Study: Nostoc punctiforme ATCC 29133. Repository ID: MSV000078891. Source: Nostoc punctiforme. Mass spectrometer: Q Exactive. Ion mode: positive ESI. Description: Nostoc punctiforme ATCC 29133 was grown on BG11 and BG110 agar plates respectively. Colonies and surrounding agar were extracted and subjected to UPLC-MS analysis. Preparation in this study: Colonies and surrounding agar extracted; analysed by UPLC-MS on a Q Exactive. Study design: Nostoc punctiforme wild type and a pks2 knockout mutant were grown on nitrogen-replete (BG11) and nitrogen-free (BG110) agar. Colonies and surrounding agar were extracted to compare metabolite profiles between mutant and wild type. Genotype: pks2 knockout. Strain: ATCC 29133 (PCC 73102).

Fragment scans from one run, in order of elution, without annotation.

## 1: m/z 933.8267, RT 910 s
mz,Abundance
184.0739,99
298.3468,151
299.3506,37
312.3625,1000
313.3658,206
332.3304,50
383.3083,56
397.3249,36

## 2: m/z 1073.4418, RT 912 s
mz,Abundance
184.0734,208
281.0986,121
298.3466,206
312.3622,236
367.1364,209
453.1733,250
471.1835,101
539.2104,303
557.2194,137
625.2455,233
626.2466,70
643.2583,151
711.2845,244
712.2866,81
729.2913,130
797.3223,157
815.3328,95
883.3526,111
901.3678,62
969.3938,80
987.4072,64
1073.4434,1000

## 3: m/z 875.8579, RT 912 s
mz,Abundance
184.0737,113
298.3470,1000
299.3501,165
312.3626,326
313.3660,68
383.3084,41

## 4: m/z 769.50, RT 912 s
mz,Abundance
57.0708,40
72.0816,36
81.0705,34
89.0603,35
95.0861,33
184.0737,195
195.0032,1000
298.3472,177
299.3500,37
312.3626,561
313.2741,30
313.3661,136
328.3563,58
383.3083,42
575.5029,92
576.5042,36
579.5251,99
580.5307,36
597.4865,36

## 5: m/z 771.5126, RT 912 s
mz,Abundance
72.0816,51
95.0862,31
184.0735,255
195.0031,1000
196.0072,55
298.3468,116
312.3625,459
313.3672,98
383.3080,36
577.5220,80

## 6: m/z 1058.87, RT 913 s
mz,Abundance
184.0735,43
298.3468,118
312.3625,1000
313.3659,164
326.3788,87
383.3094,39
397.3250,31
603.5319,41

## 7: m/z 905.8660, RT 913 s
mz,Abundance
69.0454,73
92.0415,51
184.0735,429
188.2012,42
298.3475,253
299.3505,57
312.3625,1000
313.3664,231
326.3772,125
327.3827,99
328.3577,550
329.3604,98
339.2900,40
383.3080,138
384.3111,43
397.3263,90
788.7757,53

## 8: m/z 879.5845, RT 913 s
mz,Abundance
69.0455,40
89.0604,64
184.0735,1000
185.0768,49
195.0031,48
298.3471,203
299.3497,85
312.3626,412
313.3648,72
328.3565,31
383.3106,87
384.3118,48
397.3255,61

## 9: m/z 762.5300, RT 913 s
mz,Abundance
86.0972,32
89.0603,42
95.0862,32
133.0862,39
184.0735,1000
185.0771,158
298.3471,73
312.3625,274
313.3657,65
573.4874,133
574.4924,51
591.5369,43

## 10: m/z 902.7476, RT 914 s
mz,Abundance
69.0456,184
184.0737,533
266.2838,198
284.2948,506
294.3160,123
298.3473,535
299.3513,224
302.3052,111
312.3263,337
312.3629,840
313.3643,229
324.3632,75
326.3783,657
383.3083,407
397.3230,275
398.3271,82
768.7620,177
769.7639,69
786.7698,1000
787.7736,499
804.7808,136
805.7807,99

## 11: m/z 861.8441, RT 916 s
mz,Abundance
69.0456,117
89.0603,47
133.0859,42
184.0737,1000
195.0031,40
284.2991,31
284.3314,199
298.3471,860
299.3504,123
312.3626,884
313.3653,167
339.2895,114
340.2932,38
383.3088,239
397.3232,129
398.3253,35

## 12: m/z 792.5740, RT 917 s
mz,Abundance
57.0708,69
59.0500,151
69.0455,63
81.0705,100
83.0861,59
89.0603,293
95.0861,107
100.0763,158
109.1018,107
117.0914,77
133.0861,186
184.0737,496
198.9744,60
265.2527,140
298.3471,283
312.3622,534
313.3661,163
339.2907,107
383.3102,156
397.3249,84
603.5352,1000
604.5384,467

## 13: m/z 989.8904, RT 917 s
mz,Abundance
69.0457,60
184.0733,36
256.2999,41
298.3470,154
312.3625,1000
313.3662,168
383.3084,101

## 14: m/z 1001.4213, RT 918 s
mz,Abundance
92.0483,184
184.0737,270
195.0034,190
298.3467,1000
299.3500,255
312.3627,851
313.3654,78
339.2883,91
367.1362,103
383.3077,423
384.3132,88
397.3239,213
453.1729,99
467.1977,84
471.1881,75
553.2271,185
639.2618,104
643.2570,82
657.2744,80
725.2891,104
915.3989,74
1001.4131,912

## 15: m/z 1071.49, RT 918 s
mz,Abundance
87.0445,54
92.0403,32
155.0705,1000
156.0738,282
157.0753,64
173.0810,63
184.0737,83
195.0032,80
241.1065,144
242.1112,32
259.1184,60
298.3468,174
312.3622,106
383.3097,121

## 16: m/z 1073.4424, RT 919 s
mz,Abundance
281.0998,115
298.3470,63
367.1369,176
385.1478,45
453.1734,191
471.1844,82
539.2109,248
557.2217,116
625.2471,241
626.2503,54
643.2573,148
711.2839,229
712.2842,49
729.2960,128
797.3224,146
815.3342,76
883.3590,110
884.3635,45
901.3667,80
969.3951,99
987.4056,62
1073.4423,1000

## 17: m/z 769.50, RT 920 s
mz,Abundance
69.0455,33
72.0816,37
89.0602,36
95.0859,40
184.0734,202
195.0031,1000
298.3471,140
299.3492,35
312.3622,283
313.3659,81
383.3083,69
384.3119,48
397.3240,35
575.5038,97
579.5264,89
597.4841,46

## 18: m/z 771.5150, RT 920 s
mz,Abundance
72.0816,55
89.0605,40
95.0863,35
184.0737,240
195.0033,1000
196.0076,42
298.3475,122
312.3628,213
313.3665,62
383.3069,48
577.5191,82

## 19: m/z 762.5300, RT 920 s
mz,Abundance
86.0971,32
89.0605,71
95.0862,33
133.0864,48
184.0737,1000
185.0772,165
298.3473,71
312.3624,171
313.3660,43
573.4893,146
574.4918,67
591.5385,40

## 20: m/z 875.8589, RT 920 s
mz,Abundance
69.0456,51
87.0447,37
89.0604,40
184.0736,246
298.3470,1000
299.3506,146
312.3624,118
326.3784,31
339.2896,34
383.3091,125
384.3120,49
397.3240,40

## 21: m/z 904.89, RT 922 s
mz,Abundance
69.0456,46
172.2063,81
184.0737,158
284.2946,37
298.3471,118
312.3625,268
313.3651,66
326.3783,1000
327.3815,314
383.3089,108
397.3235,57
787.7747,80
788.7720,41

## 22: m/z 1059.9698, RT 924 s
mz,Abundance
172.2061,108
298.3469,112
312.3624,764
313.3660,150
326.3781,1000
327.3817,143
383.3097,39

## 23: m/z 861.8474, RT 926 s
mz,Abundance
184.0735,252
284.3311,51
298.3471,542
299.3509,89
312.3624,1000
313.3664,175
326.3785,31
383.3087,50
397.3245,33

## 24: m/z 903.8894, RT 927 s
mz,Abundance
172.2062,84
184.0737,56
284.2948,43
298.3471,75
312.3622,238
313.3658,59
326.3782,1000
327.3815,174
786.7707,66
787.7722,51

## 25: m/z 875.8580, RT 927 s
mz,Abundance
184.0736,75
298.3470,1000
299.3502,168
312.3625,195
313.3658,40
326.3788,47

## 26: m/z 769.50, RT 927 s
mz,Abundance
72.0816,34
81.0706,31
95.0862,33
109.1018,31
184.0734,162
195.0032,961
298.3472,252
299.3506,50
312.3625,1000
313.3658,222
326.3782,31
575.5042,95
576.5077,43
579.5255,108
580.5296,30
597.4857,44
598.4893,30

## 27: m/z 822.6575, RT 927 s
mz,Abundance
184.0736,103
298.3470,120
299.3500,33
312.3626,1000
313.3660,202

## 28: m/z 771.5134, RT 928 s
mz,Abundance
72.0816,58
184.0736,213
195.0032,1000
196.0062,51
298.3471,142
312.3624,776
313.3661,192
576.5056,31
577.5202,58
578.5224,32

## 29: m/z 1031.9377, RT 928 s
mz,Abundance
298.3470,1000
299.3504,124
312.3626,258
313.3659,65
577.5195,34

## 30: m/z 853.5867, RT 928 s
mz,Abundance
69.0456,32
184.0735,157
298.3470,612
299.3506,102
312.3625,1000
313.3659,264
314.3705,40
326.3765,48
383.3089,66
479.4408,31
853.5870,351

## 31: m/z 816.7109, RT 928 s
mz,Abundance
184.0737,130
195.0031,32
298.3471,459
299.3504,97
312.3626,1000
313.2736,36
313.3660,248

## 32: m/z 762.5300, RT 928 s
mz,Abundance
89.0604,53
133.0860,34
184.0735,1000
185.0771,160
298.3467,107
299.3506,35
312.3625,872
313.3658,183
573.4877,133
574.4913,52
591.5404,42

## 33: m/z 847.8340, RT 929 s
mz,Abundance
59.0500,47
117.0914,31
184.0734,93
298.3469,1000
299.3505,160
312.3624,433
313.3664,50
397.3251,40

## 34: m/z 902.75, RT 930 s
mz,Abundance
172.2063,67
184.0736,69
266.2845,32
284.2952,79
298.3471,121
299.3510,51
312.3266,41
312.3620,342
313.3652,58
326.3782,1000
786.7693,122
787.7729,77

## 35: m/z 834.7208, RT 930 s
mz,Abundance
184.0735,192
256.2994,31
298.3470,310
299.3492,66
312.3625,1000
313.3661,230
383.3081,50

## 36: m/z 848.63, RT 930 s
mz,Abundance
59.0500,68
117.0915,45
184.0735,91
298.3470,1000
299.3503,246
312.3626,524
313.3658,116
397.3245,47

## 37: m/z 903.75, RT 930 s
mz,Abundance
172.2061,81
184.0736,40
284.2950,32
298.3467,62
312.3621,215
313.3645,41
326.3781,1000
327.3816,156
786.7686,55
787.7739,50

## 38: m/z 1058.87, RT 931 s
mz,Abundance
172.2061,53
298.3473,67
312.3626,1000
313.3658,144
326.3782,584

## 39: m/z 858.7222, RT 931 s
mz,Abundance
60.0453,40
89.0606,36
92.0408,38
184.0738,484
266.2838,102
284.2952,410
285.2986,87
298.3470,397
299.3495,157
302.3054,224
312.3270,131
312.3622,1000
313.3656,292
326.3786,64
330.3368,83
339.2898,87
383.3108,131
397.3257,37
742.7450,292
743.7476,144
760.7541,81
761.7523,74

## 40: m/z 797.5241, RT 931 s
mz,Abundance
184.0736,89
195.0030,97
298.3469,199
299.3502,30
312.3625,1000
313.3658,281
314.3695,35
797.5251,111

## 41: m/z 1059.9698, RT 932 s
mz,Abundance
172.2062,101
298.3469,60
312.3626,996
313.3659,186
326.3783,1000
327.3817,149

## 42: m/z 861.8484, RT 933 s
mz,Abundance
184.0736,172
298.3472,359
299.3499,71
312.3626,1000
313.3663,153
326.3779,84
383.3087,30

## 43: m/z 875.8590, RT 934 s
mz,Abundance
184.0733,70
298.3470,1000
299.3503,157
312.3624,179
313.3658,42
326.3782,482
327.3818,87

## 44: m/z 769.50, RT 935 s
mz,Abundance
72.0816,36
95.0862,38
184.0737,169
195.0031,1000
298.3470,150
299.3507,40
312.3624,833
313.3657,246
326.3783,159
327.3806,53
328.3554,76
329.3599,48
575.5025,88
576.5067,37
579.5256,107
580.5300,31
597.4919,44

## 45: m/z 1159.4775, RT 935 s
mz,Abundance
281.0997,111
298.3463,115
312.3635,121
326.3780,158
367.1371,142
383.3103,70
453.1728,220
539.2100,229
557.2194,95
625.2462,209
643.2572,121
711.2824,237
729.2916,126
797.3188,207
815.3303,112
883.3566,132
901.3679,63
969.3890,130
987.4102,83
1055.4342,89
1073.4401,75
1159.4795,1000

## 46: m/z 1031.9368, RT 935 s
mz,Abundance
184.0739,35
298.3469,1000
299.3506,147
312.3625,387
313.3664,76
326.3781,321
327.3818,72
577.5182,58

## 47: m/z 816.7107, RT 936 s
mz,Abundance
184.0734,177
195.0034,43
298.3471,138
312.3625,1000
313.2753,48
313.3660,242
326.3784,135
327.3819,63
397.3255,37

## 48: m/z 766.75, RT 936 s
mz,Abundance
81.0705,35
83.0862,34
95.0861,50
172.2061,32
184.0734,178
265.2522,37
312.3626,124
313.3652,35
326.3780,1000
327.3814,330
328.3548,109
576.5063,139
577.5177,492
578.5223,218

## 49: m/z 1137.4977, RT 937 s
mz,Abundance
87.0447,48
155.0704,1000
156.0736,50
173.0810,80
241.1070,124
259.1172,75
312.3615,37
326.3782,241
327.3815,57

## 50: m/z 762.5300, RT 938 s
mz,Abundance
86.0971,36
89.0603,39
95.0860,40
184.0735,1000
185.0772,150
186.0779,36
312.3624,167
313.3663,38
326.3782,140
573.4885,137
574.4919,56
591.5377,53

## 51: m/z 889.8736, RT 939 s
mz,Abundance
69.0456,51
92.0480,43
184.0737,314
298.3469,209
312.3624,1000
313.3663,185
326.3781,809
327.3827,143
383.3094,110

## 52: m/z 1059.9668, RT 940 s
mz,Abundance
312.3624,111
326.3783,1000
327.3815,166

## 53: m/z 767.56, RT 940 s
mz,Abundance
326.3782,964
327.3814,1000
328.3851,147
577.5180,59
578.5219,32

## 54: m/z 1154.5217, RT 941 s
mz,Abundance
87.0447,34
155.0704,1000
156.0739,40
173.0808,77
241.1070,164
259.1180,86
326.3780,786
327.1430,31
327.3817,171
345.1550,45

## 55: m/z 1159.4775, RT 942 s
mz,Abundance
326.3781,1000
327.3812,318
453.1747,59
539.2090,61
625.2447,45
797.3152,48
883.3525,47
1159.4784,246

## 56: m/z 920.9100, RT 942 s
mz,Abundance
184.0735,40
326.3782,1000
327.3815,417
328.3850,128

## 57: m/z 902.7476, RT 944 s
mz,Abundance
184.0739,105
266.2847,73
284.2949,185
294.3152,60
302.3065,50
312.3259,84
326.3782,1000
327.3822,134
768.7573,61
769.7653,36
786.7690,339
787.7725,181
804.7816,47
805.7832,43

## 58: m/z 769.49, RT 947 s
mz,Abundance
184.0735,125
195.0032,516
326.3782,956
327.3817,1000
328.3851,696
329.3877,186
579.5249,71

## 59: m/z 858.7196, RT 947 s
mz,Abundance
60.0453,41
184.0736,306
266.2842,91
284.2948,392
285.2991,31
302.3058,178
312.3261,113
326.3782,1000
327.3812,265
330.3361,65
742.7427,271
743.7457,167
760.7505,62
761.7556,35

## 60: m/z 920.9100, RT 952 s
mz,Abundance
326.3782,1000
327.3815,428
328.3849,140

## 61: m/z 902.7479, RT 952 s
mz,Abundance
81.0707,42
95.0862,48
184.0735,172
266.2842,142
284.2949,250
294.3154,76
302.3061,83
312.3270,155
326.3781,1000
327.3809,176
330.3367,53
768.7618,120
769.7672,47
786.7711,560
787.7729,308
804.7805,65
805.7872,63

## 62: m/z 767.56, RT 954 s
mz,Abundance
326.3782,948
327.3814,1000
328.3849,138
577.5187,56
578.5231,34

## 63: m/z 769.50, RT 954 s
mz,Abundance
57.0708,31
71.0864,31
72.0816,39
81.0705,35
184.0736,165
195.0032,952
326.3781,1000
327.3816,929
328.3852,681
329.3882,180
575.5027,100
579.5251,125
580.5298,38
597.4882,47
